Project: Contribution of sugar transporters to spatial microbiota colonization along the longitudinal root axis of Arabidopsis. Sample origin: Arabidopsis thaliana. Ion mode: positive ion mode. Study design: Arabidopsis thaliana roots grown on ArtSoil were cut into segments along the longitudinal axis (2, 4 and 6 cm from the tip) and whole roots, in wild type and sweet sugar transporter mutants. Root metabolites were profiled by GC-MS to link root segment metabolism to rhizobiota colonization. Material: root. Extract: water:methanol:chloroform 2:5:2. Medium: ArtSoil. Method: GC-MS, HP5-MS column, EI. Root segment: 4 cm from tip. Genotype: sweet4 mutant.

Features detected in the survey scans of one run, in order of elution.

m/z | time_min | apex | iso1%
317.1 | 19.96 | 6.5e3 | -
325.0 | 19.96 | 6.0e3 | 35
307.1 | 19.96 | 5.7e3 | 26
142.1 | 19.96 | 5.6e3 | -
163.0 | 19.96 | 5.5e3 | 20
279.1 | 19.96 | 5.2e3 | -
436.2 | 19.96 | 4.8e3 | -
102.1 | 19.96 | 4.8e3 | -
303.1 | 19.96 | 4.4e3 | -
399.0 | 19.96 | 4.1e3 | -
156.0 | 19.96 | 3.7e3 | -
181.0 | 19.96 | 3.6e3 | -
359.1 | 19.96 | 3.6e3 | -
463.2 | 19.96 | 3.4e3 | -
417.0 | 19.96 | 3.4e3 | 31
339.0 | 19.96 | 3.3e3 | -
464.2 | 19.96 | 3.3e3 | 45
475.0 | 19.96 | 3.2e3 | 50
335.1 | 19.96 | 3.1e3 | 25
294.1 | 19.96 | 2.7e3 | -
263.1 | 19.96 | 2.7e3 | -
167.0 | 19.96 | 2.5e3 | -
83.0 | 19.96 | 2.2e3 | -
374.2 | 19.96 | 2.0e3 | -
88.0 | 19.96 | 1.9e3 | -
400.0 | 19.96 | 1.8e3 | -
377.1 | 19.96 | 1.7e3 | -
178.0 | 19.96 | 1.6e3 | -
384.9 | 19.96 | 1.5e3 | 39
340.0 | 19.96 | 1.5e3 | -
162.0 | 19.96 | 1.3e3 | -
176.0 | 19.96 | 1.3e3 | -
267.0 | 19.97 | 1.1e4 | 27
327.0 | 19.97 | 7.7e3 | 31
505.1 | 19.97 | 6.7e3 | 34
370.1 | 19.97 | 5.2e3 | -
416.1 | 19.97 | 5.1e3 | -
255.0 | 19.97 | 4.4e3 | -
371.1 | 19.97 | 3.7e3 | 28
461.0 | 19.97 | 2.8e3 | 47
